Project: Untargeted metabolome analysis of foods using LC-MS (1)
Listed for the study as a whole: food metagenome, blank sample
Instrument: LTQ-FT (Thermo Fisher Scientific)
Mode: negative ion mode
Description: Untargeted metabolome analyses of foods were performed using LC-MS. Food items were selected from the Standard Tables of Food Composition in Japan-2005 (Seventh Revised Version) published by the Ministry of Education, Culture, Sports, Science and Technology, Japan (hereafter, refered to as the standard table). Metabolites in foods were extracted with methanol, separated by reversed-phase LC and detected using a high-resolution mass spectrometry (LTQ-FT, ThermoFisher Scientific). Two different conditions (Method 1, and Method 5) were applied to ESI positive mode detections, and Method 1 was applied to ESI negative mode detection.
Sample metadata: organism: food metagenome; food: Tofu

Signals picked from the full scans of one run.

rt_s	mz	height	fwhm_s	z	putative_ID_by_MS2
689	613.072	8.0e5	16	1
689	1117.245	2.8e5	14	1
689	597.098	1.5e5	14	1
689	636.200	1.4e5	9	1
689	955.295	1.2e5	11	1
691	1344.443	2.4e5	11	1
691	503.163	2.2e5	20	1
691	752.149	1.1e5	12	1
693	539.138	1.7e7	16	1
693	678.215	3.5e6	13	1
693	1043.309	3.0e6	14	1
693	1182.388	6.8e5	13	1
693	817.293	2.8e5	9	1
693	682.209	2.6e5	13	1
693	1323.464	2.0e5	9	1
693	958.368	1.5e5	9	1
693	1321.466	1.5e5	11	1
693	956.371	1.3e5	7	1
696	377.086	1.7e6	7	1
696	530.179	3.6e5	13	1
696	392.105	3.0e5	9	1
696	1020.335	1.5e5	15	1
698	516.163	1.7e5	17	1
698	796.243	1.1e5	13	1
700	391.101	3.7e6	15	1
700	895.272	6.9e5	15	1
700	650.216	2.3e5	13	1
700	502.179	1.9e5	11	1
702	747.234	1.1e6	11	1
702	601.140	2.0e5	13	1
702	488.163	1.6e5	17	1
704	733.218	1.9e6	13	1
704	551.184	3.2e5	10	1
704	699.221	2.7e5	10	1
706	881.256	1.7e6	17	1
706	378.089	6.8e5	8	-
708	793.137	4.6e5	10	1
708	439.087	2.5e5	12	1
708	858.281	1.8e5	8	1
708	451.019	1.6e5	10	1
708	1223.379	1.2e5	10	1
710	537.168	2.3e6	17	1
710	781.205	3.5e5	10	1
710	1135.259	1.2e5	8	1
710	777.163	1.1e5	10	1
712	719.221	2.1e5	22	1
712	195.051	2.1e5	16	-
712	719.236	1.1e5	17	1
714	719.201	3.7e7	22	1
714	377.086	2.1e7	24	1
714	1061.323	3.6e6	23	1
716	719.165	1.5e5	22	-
718	341.109	1.2e6	10	1
718	551.148	5.7e5	22	1
719	729.233	5.2e5	16	1
719	387.115	4.8e5	20	1
719	683.228	1.7e5	20	1
719	1403.445	1.2e5	22	1
723	579.179	1.3e5	25	1
725	507.158	3.9e5	16	1
727	609.190	1.9e5	12	1
727	1135.257	1.1e5	12	1
729	793.137	3.7e5	12	1
729	262.057	1.6e5	6	-
729	777.163	1.2e5	12	1
731	1043.312	1.8e5	16	1
731	517.165	1.2e5	12	1
733	377.086	4.9e6	8	-
733	439.077	1.8e5	22	1
735	946.291	2.5e6	13	1
735	678.107	1.5e5	12	1
735	1020.226	1.4e5	10	1
737	604.173	1.4e7	16	1
737	578.195	3.7e5	12	1
737	766.227	3.1e5	25	1
737	1030.292	2.1e5	10	1
737	346.056	1.8e5	6	1
739	688.173	7.1e5	12	1
739	928.281	6.7e5	25	1
739	905.197	3.0e5	14	1
741	525.121	2.8e6	16	1
741	262.057	1.9e6	20	1
741	609.120	8.5e5	10	1
741	867.240	4.8e5	12	1
741	346.056	2.8e5	10	1
741	951.239	1.8e5	10	1
741	563.078	1.4e5	23	1
741	499.143	1.3e5	14	1
743	1083.340	2.4e5	16	1
745	741.221	1.2e6	14	1
745	662.169	6.7e5	14	1
745	1004.288	3.4e5	12	1
747	399.105	1.6e5	16	1
747	878.271	1.6e5	12	1
747	799.219	1.4e5	12	1
747	1065.330	1.3e5	16	1
749	514.134	1.5e5	14	1
758	262.057	5.3e5	8	-
763	701.191	5.1e5	39	1
765	341.109	2.3e5	39	-
765	539.139	1.5e5	35	-
769	565.163	1.6e5	13	1
773	514.178	2.1e5	13	1
775	521.173	2.3e5	12	1
781	711.220	2.1e5	45	1
786	491.162	1.2e5	13	1
797	586.048	1.8e5	17	1
797	634.071	1.2e5	11	1
801	673.093	3.9e5	8	1
803	435.958	7.2e5	15	1
803	619.137	1.4e5	8	1
805	639.175	5.4e5	8	1
805	565.031	3.1e5	8	1
805	627.985	2.7e5	12	-
807	191.020	2.7e5	10	1
807	383.047	1.8e5	6	1
807	512.119	1.1e5	8	1
811	421.003	2.2e5	14	1
813	857.242	2.7e5	78	1
839	483.126	1.5e5	38	1
854	377.086	1.3e5	25	1
864	701.191	2.4e5	81	1
919	341.109	1.4e5	115	1
983	341.109	1.5e5	23	1
983	387.114	1.5e5	138	1
1027	341.109	1.3e5	51	1
1055	711.220	3.7e5	249	1
1095	341.109	1.3e5	53	1
1098	387.114	1.4e5	114	-
1126	435.958	3.7e5	10	1
1126	857.241	2.6e5	23	1
1126	627.985	1.9e5	10	1
1128	512.119	2.3e5	9	1
1128	191.020	1.6e5	9	1
1128	565.031	1.2e5	9	-
1130	673.093	1.1e5	9	1
1133	705.222	1.3e5	10	1
1135	639.176	6.7e5	10	1
1163	711.219	2.1e5	125	1
1358	309.109	2.8e5	121	1
1457	483.125	4.2e5	20	1
1657	619.225	1.7e6	15	1
1657	309.109	1.4e6	21	1
1795	389.072	1.6e5	23	-
1810	329.088	1.1e5	15	1
1860	447.114	1.1e5	16	1
1866	389.072	1.4e5	16	1
1918	359.098	1.9e5	18	1
1945	403.161	1.1e5	23	1
1962	389.072	1.9e5	20	1
1965	623.161	1.3e5	23	1
1989	403.161	2.5e5	15	1
1991	443.192	1.7e6	20	1
1991	887.391	1.4e5	15	1
1994	407.172	2.1e5	17	1
2001	355.067	2.6e5	23	1
2012	389.072	1.7e5	16	1
2014	623.161	2.3e5	13	1
2027	443.192	3.5e6	17	1
2027	887.391	7.8e5	14	1
2047	355.067	1.7e5	11	-
2057	355.067	5.4e5	20	1
2057	433.114	3.1e5	20	1
2057	711.141	1.2e5	15	1
2057	789.188	1.2e5	15	1
2060	563.161	1.3e6	15	1
2060	919.236	1.9e5	15	1
2077	293.114	8.3e5	22	-
2077	587.235	5.3e5	17	1
2086	857.283	2.6e5	14	1
2086	549.219	1.0e5	14	1
2089	563.161	2.0e6	14	1
2091	997.285	1.1e5	9	1
2095	433.114	7.3e5	16	1
2098	727.235	1.9e5	21	1
2107	355.067	4.1e5	18	1
2107	649.189	2.4e5	16	1
2109	303.062	1.2e5	16	1
2114	587.235	5.0e6	16	1
2114	293.114	3.5e6	20	1
2120	725.241	2.9e5	14	1
2125	431.119	4.2e5	15	1
2138	389.181	1.9e5	18	1
2143	387.166	1.5e5	18	1
2151	431.119	1.1e6	15	1
2151	863.245	2.3e5	13	1
2158	681.357	1.2e5	13	1
2161	639.156	1.1e5	13	1
2167	387.166	2.6e5	11	-
2174	387.166	6.0e5	13	1
2182	639.156	1.6e5	13	1
2187	355.067	3.0e5	21	1
2206	387.166	9.7e5	13	1
2206	569.115	1.4e5	20	1
2206	775.338	1.3e5	13	1
2223	355.067	4.0e5	15	1
2223	433.208	1.6e5	18	1
2233	387.166	8.7e5	17	-
2233	775.339	1.1e5	12	1
2243	565.214	1.2e5	15	1
2243	569.115	1.1e5	15	1
2260	387.166	3.3e6	16	1
2260	775.339	1.6e6	13	1
2260	907.419	1.7e5	13	1
2276	555.222	1.2e5	15	1
2278	565.250	1.3e6	13	1
2278	519.244	9.5e5	13	1
2280	825.321	3.8e5	13	1
2282	305.070	1.1e6	20	1
2284	332.125	1.3e5	15	1
2296	389.181	3.1e5	19	1
2308	553.206	1.7e5	16	1
2310	517.229	1.5e6	13	1
2310	563.234	1.2e6	13	1
2312	823.306	7.7e5	15	1
2316	305.070	1.4e6	17	1
2318	431.192	6.8e5	15	1
2318	691.265	1.2e5	15	1
2325	755.186	1.6e5	16	1
2332	449.109	1.4e6	16	1
2332	899.226	1.7e5	12	1
2335	587.234	7.4e5	14	1
2353	387.166	8.1e5	17	1
2353	775.340	1.2e5	12	1
2355	953.390	1.5e5	12	1
2358	565.213	4.8e6	14	1
2358	1131.437	3.0e5	10	1
2364	593.151	1.3e5	17	1	C27H29O15-
2367	755.204	1.1e5	14	1
2382	365.181	2.5e5	13	1
2408	593.151	2.5e5	13	1
2416	431.098	3.1e5	16	1
2429	623.161	1.9e5	15	1
2434	679.262	6.3e5	15	1
2437	607.260	1.3e5	17	1
2441	605.245	1.6e6	17	1
2441	561.255	4.1e5	17	1
2451	307.140	3.4e5	17	1
2451	739.209	2.9e5	15	1
2454	595.130	2.4e5	19	1
2456	723.251	1.3e5	12	1
2475	253.051	2.3e5	9	-
2475	416.107	1.1e5	16	-
2479	521.189	1.2e5	14	1
2481	697.251	4.0e5	13	1
2481	603.230	3.7e5	26	1
2481	559.241	1.2e5	26	1
2485	451.081	3.0e5	24	1
2487	461.109	9.3e6	19	1
2487	877.220	6.0e6	15	1
2487	415.104	1.4e6	19	1
2487	545.167	1.1e6	19	1
2487	253.051	6.5e5	15	1
2487	961.279	3.3e5	15	1
2487	831.216	3.0e5	11	1
2487	867.193	2.7e5	18	1
2487	478.100	1.2e5	24	1
2490	491.178	4.4e5	16	1
2493	1011.243	3.8e5	16	1
2495	887.299	3.8e5	16	1
2497	609.147	1.1e6	18	1
2497	596.135	3.2e5	22	1
2497	655.152	2.0e5	14	1
2505	565.214	3.0e5	12	1
2515	283.061	1.9e5	9	-
2520	491.119	3.1e6	16	1
2520	937.242	5.2e5	14	1
2520	445.114	4.1e5	16	1
2520	283.061	3.0e5	11	1
2520	1011.243	1.6e5	14	1
2520	481.092	1.2e5	18	1
2522	1041.254	1.8e5	11	1
2525	595.131	1.4e6	18	1
2529	679.263	1.8e5	23	1
2545	459.130	4.7e5	17	1
2548	1025.258	1.2e5	12	1
2551	565.120	1.5e6	17	1
2565	591.229	7.1e5	14	1
2565	784.331	2.6e5	14	1
2570	535.109	4.1e5	21	1
2584	593.151	5.1e5	33	1
2586	433.114	4.2e5	16	1
2586	467.167	2.7e5	14	1
2588	611.125	1.3e5	19	1
2598	609.146	2.0e5	17	1
2612	595.130	9.3e5	16	1
2615	473.109	4.1e5	19	1
2617	611.125	1.2e5	16	1
2624	415.103	2.4e5	14	1
2633	433.114	5.4e5	17	1
2638	663.157	1.6e5	15	1
2641	609.146	5.1e5	18	1
2641	563.141	1.9e5	18	1
2643	565.120	8.1e5	18	1
2664	611.125	1.0e5	23	1
2674	547.240	2.1e5	15	1
2674	639.157	1.6e5	17	1
2678	669.276	4.9e5	15	1
2678	535.109	2.4e5	17	1
2681	665.283	3.5e5	17	1
2681	253.051	1.6e5	17	-
2686	591.230	1.8e5	16	1
2688	679.152	2.2e5	19	1
2695	253.051	9.0e5	9	1
2695	504.124	2.0e5	45	-
2704	253.051	2.1e6	18	-
2706	663.269	5.4e5	14	1
2709	1165.384	3.1e5	14	1
2713	1003.177	2.5e5	17	1
2715	283.062	1.0e5	15	-
2717	1003.215	2.1e7	15	1
2717	253.051	2.7e6	22	1
2717	457.115	1.8e6	24	1
2717	1254.284	2.9e5	13	2
2717	959.232	1.1e5	15	1
2717	752.164	1.1e5	13	2
2719	501.105	8.9e5	22	-
2719	503.120	7.9e5	45	-
2719	517.195	1.5e5	15	1
2719	1269.289	1.1e5	13	2
2722	537.082	1.5e5	36	-
2722	1003.158	1.1e5	17	1
2724	1033.228	4.8e6	15	1
2728	1063.240	8.6e5	11	1
2728	283.061	4.7e5	13	1
2728	487.125	3.6e5	13	1
2728	531.116	2.4e5	16	-
2728	533.131	1.2e5	18	1
2731	589.251	1.3e5	13	1
2737	1167.398	1.1e5	16	1
2741	665.282	3.2e6	15	1
2741	448.213	1.2e5	15	1
2746	656.297	1.1e6	14	2
2746	679.300	4.6e5	14	2
2746	633.295	2.7e5	14	2
2746	1267.601	2.6e5	13	1
2746	513.198	1.5e5	14	1
2754	565.193	1.2e5	15	1
2759	595.131	5.9e5	37	1
2761	1027.238	3.4e5	15	1
2761	631.242	1.6e5	15	1
2763	269.046	8.3e5	14	1
2765	477.104	1.0e7	21	1
2765	431.098	4.4e6	23	1
2765	467.076	3.7e5	25	1
2765	899.182	3.6e5	18	1
2765	1102.263	2.8e5	12	2
2765	863.708	2.1e5	12	1
2768	909.209	8.0e6	16	1
2768	863.205	1.3e6	16	1
2768	1079.260	3.6e5	12	2
2768	1295.316	2.0e5	12	2
2768	886.208	1.6e5	14	2
2768	701.153	1.1e5	16	1
2770	997.227	1.4e5	27	1
2773	787.268	2.2e5	13	1
2775	721.189	2.7e5	21	1
2775	813.299	1.4e5	12	1
2776	629.266	3.4e5	14	1
2784	648.300	1.9e5	15	2
2786	671.303	2.0e5	13	2
2789	565.120	6.4e5	38	1
2791	519.115	1.3e5	17	1
2791	583.204	1.1e5	14	1
2796	685.300	1.5e5	12	2
2798	607.241	1.3e5	12	1
2810	655.308	2.5e5	14	2
2810	678.311	1.6e5	14	2
2810	447.094	1.1e5	14	1
2810	632.305	1.1e5	14	2
2818	637.140	2.6e6	19	1
2818	535.109	2.7e5	39	1
2822	1306.219	1.2e5	21	1
2822	1305.885	1.2e5	21	1
2829	587.235	1.9e5	16	1
2834	663.266	2.5e6	16	1
2841	433.114	1.1e5	16	1
2847	637.141	2.4e6	16	1
2847	679.152	2.6e5	16	1
2852	698.309	1.4e5	14	2
2852	653.311	1.0e5	14	2
2857	607.130	3.1e6	22	1
2859	373.187	8.5e5	6	1
2863	373.187	1.3e6	10	1
2863	747.381	3.8e5	10	1
2863	419.193	1.7e5	11	1
2865	575.271	6.1e5	17	2
2865	1105.547	1.7e5	15	1
2865	552.269	1.1e5	17	2
2867	677.303	1.0e5	15	2
2873	524.204	2.2e5	19	1
2876	433.114	3.5e5	15	1
2876	663.306	2.0e5	13	2
2876	590.277	1.6e5	13	2
2878	1181.563	2.9e5	13	1
2878	1135.559	1.8e5	15	1
2882	553.193	5.9e5	13	1
2882	595.131	2.5e5	22	1
2882	609.136	1.8e5	15	-
2886	648.300	2.0e5	16	2
